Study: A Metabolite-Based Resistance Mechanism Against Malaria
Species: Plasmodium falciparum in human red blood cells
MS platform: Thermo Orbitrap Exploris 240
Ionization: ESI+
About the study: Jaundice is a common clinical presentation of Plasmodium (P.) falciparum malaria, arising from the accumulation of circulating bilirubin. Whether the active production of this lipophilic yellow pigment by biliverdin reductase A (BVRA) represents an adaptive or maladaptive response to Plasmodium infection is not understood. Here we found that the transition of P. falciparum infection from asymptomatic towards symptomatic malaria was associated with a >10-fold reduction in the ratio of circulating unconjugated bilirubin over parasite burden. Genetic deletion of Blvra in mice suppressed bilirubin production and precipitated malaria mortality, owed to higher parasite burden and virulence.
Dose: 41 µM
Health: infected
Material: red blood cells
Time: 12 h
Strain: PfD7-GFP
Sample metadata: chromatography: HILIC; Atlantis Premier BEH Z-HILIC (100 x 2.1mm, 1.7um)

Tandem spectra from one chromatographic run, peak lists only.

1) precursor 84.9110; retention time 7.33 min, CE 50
44.1096 4
45.4056 4
57.1309 4
84.9111 100

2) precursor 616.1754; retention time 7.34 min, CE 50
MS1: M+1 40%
468.1071 7
471.1364 4
482.1181 8
483.1245 16
496.1343 7
497.1412 53
498.1495 79
557.1632 87
616.1750 100

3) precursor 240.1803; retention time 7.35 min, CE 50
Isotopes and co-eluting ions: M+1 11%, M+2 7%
56.8491 87
79.6342 100
128.6783 92
208.7362 89

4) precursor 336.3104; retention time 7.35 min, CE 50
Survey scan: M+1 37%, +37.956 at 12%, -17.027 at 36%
70.4380 94
76.2891 98
89.2255 80
93.7760 91
101.0378 100
107.6923 83
182.2045 88
219.6285 87
306.6788 90

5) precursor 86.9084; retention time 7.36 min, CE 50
40.2901 4
43.4817 5
52.1127 5
79.0322 4
81.5549 4
86.9086 100

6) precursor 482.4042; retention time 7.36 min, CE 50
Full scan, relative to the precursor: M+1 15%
59.7848 53
61.8965 59
89.0597 100
141.5698 62
156.8320 75
238.3107 59

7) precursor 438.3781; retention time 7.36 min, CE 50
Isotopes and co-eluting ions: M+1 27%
64.5756 96
78.6446 87
210.2272 100

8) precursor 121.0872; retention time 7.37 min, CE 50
56.6853 10
60.2871 10
74.0785 100
98.7609 10
101.5781 12
113.1615 10
121.0871 24

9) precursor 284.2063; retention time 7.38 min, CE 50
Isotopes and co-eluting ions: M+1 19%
51.2371 81
79.5097 75
90.3263 77
115.5820 100
175.7773 92
282.3530 83

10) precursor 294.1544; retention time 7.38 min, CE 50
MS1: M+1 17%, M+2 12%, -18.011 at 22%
94.2143 100
149.9996 97

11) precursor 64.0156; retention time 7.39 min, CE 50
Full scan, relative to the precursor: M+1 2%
56.2119 100

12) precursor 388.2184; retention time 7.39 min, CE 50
86.0965 100
148.1750 91
205.2062 81
332.1349 81

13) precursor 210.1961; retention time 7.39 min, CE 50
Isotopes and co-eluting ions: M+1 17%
95.5188 99
132.0903 98
140.0654 88
141.7336 92
151.4464 91
188.3510 100

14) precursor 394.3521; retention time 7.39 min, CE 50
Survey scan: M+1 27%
65.3289 79
69.4082 83
80.3732 93
96.2324 92
106.9618 100
163.4230 81
195.1207 79

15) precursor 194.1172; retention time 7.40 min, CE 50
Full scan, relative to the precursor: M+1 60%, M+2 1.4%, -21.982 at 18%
58.0652 30
107.0492 24
135.0441 100
135.0570 13
194.1175 56

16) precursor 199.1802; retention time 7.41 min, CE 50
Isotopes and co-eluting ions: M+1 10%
47.9755 52
52.9369 54
74.0964 100
100.0758 58
109.9405 45
133.9265 49
199.1820 54

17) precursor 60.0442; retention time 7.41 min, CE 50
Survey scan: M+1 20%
42.0338 3
43.0178 37
60.0443 100

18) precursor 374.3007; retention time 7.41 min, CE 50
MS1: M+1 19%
59.3152 88
59.6595 82
70.4549 95
80.7565 84
98.4730 100
98.6646 88
144.7636 98
217.4722 95

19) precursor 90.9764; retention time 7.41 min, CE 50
41.5707 93
76.1633 100

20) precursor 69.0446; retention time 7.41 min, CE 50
42.8983 14
45.5001 13
48.4523 14
51.6856 13
69.0447 100

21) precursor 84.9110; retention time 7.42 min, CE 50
84.9111 100
84.9326 1

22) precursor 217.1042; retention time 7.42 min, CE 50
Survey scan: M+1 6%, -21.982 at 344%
49.1117 80
62.2103 70
65.3612 65
70.8858 67
132.3313 69
188.8656 77
217.1057 100

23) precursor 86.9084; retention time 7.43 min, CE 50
42.3494 1
51.2296 2
59.8380 2
70.0648 1
72.3542 2
86.9085 100

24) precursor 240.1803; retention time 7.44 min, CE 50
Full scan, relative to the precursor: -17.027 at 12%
50.0784 80
58.0651 100
103.8653 78
119.9109 69
152.0206 83

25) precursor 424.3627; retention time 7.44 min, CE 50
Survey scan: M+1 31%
56.4073 86
66.4722 100
68.3825 90
94.6522 90
109.1012 84
170.5004 99
381.2045 97

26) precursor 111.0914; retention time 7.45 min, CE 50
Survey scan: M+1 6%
70.0651 18
111.0916 100

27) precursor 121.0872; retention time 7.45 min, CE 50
46.9024 13
46.9172 16
74.0783 100
110.0565 13
121.0874 32

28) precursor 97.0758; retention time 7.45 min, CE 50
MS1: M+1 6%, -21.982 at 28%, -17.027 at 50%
42.7676 11
44.5468 11
48.4197 11
57.4293 13
62.5011 11
72.1201 10
97.0758 100

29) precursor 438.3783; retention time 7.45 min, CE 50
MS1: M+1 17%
89.0601 100
175.0389 73
236.9989 77
377.4171 85

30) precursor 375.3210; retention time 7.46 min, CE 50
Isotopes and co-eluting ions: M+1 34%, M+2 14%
61.4801 97
104.6772 100

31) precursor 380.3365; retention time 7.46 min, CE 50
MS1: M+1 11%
58.6901 83
63.4762 85
138.7935 100
140.8072 79
179.0394 78
338.7426 78

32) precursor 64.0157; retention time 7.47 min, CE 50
43.7570 100
55.1182 89

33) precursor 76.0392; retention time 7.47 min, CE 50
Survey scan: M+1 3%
52.1192 91
76.0393 100

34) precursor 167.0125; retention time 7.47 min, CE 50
44.5197 88
55.5241 72
59.4011 79
66.4965 73
73.8677 74
83.3534 87
84.9594 100
165.0404 89

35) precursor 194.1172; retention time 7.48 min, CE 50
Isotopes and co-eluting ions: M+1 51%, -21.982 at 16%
58.0652 26
68.0705 6
107.0488 17
135.0440 100
194.1173 45

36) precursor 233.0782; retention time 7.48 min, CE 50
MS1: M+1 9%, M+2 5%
57.3650 80
64.3410 89
92.8800 78
94.5849 100
95.2247 83
133.2923 74
188.6824 81

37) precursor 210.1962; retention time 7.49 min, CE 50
50.0861 100
96.6685 86

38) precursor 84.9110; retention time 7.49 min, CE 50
84.9111 100

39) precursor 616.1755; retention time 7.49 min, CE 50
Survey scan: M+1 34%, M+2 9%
186.9955 4
271.3418 4
319.1044 4
468.0972 5
482.1174 6
483.1279 13
497.1417 42
498.1498 62
557.1629 62
616.1761 100

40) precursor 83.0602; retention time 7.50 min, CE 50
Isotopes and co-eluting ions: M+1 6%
42.0338 100
83.0602 20

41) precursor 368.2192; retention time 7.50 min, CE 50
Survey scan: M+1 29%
57.9738 97
73.9998 91
79.4798 100
102.3676 80
116.7344 89
124.4486 83
257.1940 93

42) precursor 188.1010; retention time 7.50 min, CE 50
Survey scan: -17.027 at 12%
96.0000 26
97.0749 27
125.0695 63
129.0638 85
136.1597 31
142.0959 100
166.1990 26
171.0759 36

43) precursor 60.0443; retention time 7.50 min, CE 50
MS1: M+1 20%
42.0338 2
43.0178 38
60.0443 100

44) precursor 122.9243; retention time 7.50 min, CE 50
59.0678 33
76.0944 100
80.0495 81
93.9637 29
95.0491 42
120.8410 27

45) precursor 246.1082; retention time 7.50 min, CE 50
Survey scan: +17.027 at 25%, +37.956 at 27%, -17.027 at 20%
59.0732 46
60.0808 69
84.9113 100
134.0004 45
229.0813 57

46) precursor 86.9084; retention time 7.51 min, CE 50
69.4262 5
75.7136 4
82.3501 4
86.9085 100

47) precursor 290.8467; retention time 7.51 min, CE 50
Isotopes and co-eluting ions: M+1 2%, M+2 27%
61.6227 5
102.8307 5
103.2206 6
122.9243 100
254.2564 5
282.0800 5

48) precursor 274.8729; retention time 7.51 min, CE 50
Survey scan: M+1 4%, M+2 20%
68.3268 48
70.2369 38
109.4016 47
122.9244 100
124.5121 40
138.5151 45
140.3323 53
151.1906 49

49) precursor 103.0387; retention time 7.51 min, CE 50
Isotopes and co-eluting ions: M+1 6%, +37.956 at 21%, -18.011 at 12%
44.2865 87
48.4180 77
56.1392 99
57.0331 83
57.5067 82
78.5341 78
81.0761 80
81.4024 80
86.0965 100

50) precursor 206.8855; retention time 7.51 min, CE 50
68.9458 25
108.4505 24
122.9246 100
184.3954 31

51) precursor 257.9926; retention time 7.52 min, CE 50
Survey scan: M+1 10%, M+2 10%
51.7571 95
52.6628 100
65.5291 94
67.4638 97
190.3320 100

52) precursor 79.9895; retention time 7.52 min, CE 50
40.4509 100
44.6298 86
56.5145 83
57.5563 91
59.2206 86
59.4387 86
66.5310 85
71.5602 86

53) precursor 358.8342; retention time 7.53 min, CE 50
55.0318 79
58.8975 73
59.5003 92
149.6765 75
186.5786 84
216.1811 100

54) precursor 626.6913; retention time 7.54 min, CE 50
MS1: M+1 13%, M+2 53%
103.9412 14
122.9247 100
206.8859 59
290.8469 16
319.0557 16

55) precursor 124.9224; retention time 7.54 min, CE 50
40.9612 100
53.5761 9
87.6393 10

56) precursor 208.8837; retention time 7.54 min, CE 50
118.1480 65
122.9247 100
124.9227 79
145.1557 77

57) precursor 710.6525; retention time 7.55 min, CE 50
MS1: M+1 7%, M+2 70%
122.9245 100
147.0667 10
206.8858 54
290.8481 28

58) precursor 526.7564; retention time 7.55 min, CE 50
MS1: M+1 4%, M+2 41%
56.4600 36
87.1999 34
106.7530 33
122.9252 100
206.8858 59
512.9314 37

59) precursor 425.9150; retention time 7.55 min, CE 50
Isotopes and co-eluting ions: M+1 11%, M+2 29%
52.6912 95
57.4590 85
65.1195 92
173.1060 77
203.0531 84
228.4283 85
257.9941 100

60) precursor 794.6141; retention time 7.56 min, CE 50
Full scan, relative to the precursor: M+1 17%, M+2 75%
122.9243 100
127.0565 6
151.9861 8
179.9350 8
206.8862 40
282.7232 7
290.8453 27
432.4536 7
438.3652 8
464.8064 6

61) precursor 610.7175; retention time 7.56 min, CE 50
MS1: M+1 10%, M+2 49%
67.6959 100
109.1226 90
122.9250 89
224.5682 96

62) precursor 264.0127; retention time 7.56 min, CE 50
84.0869 87
186.0413 73
241.0757 69
246.1609 100

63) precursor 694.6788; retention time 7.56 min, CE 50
75.4785 76
91.1381 70
98.4941 70
122.9246 100
316.2606 76
370.3835 77
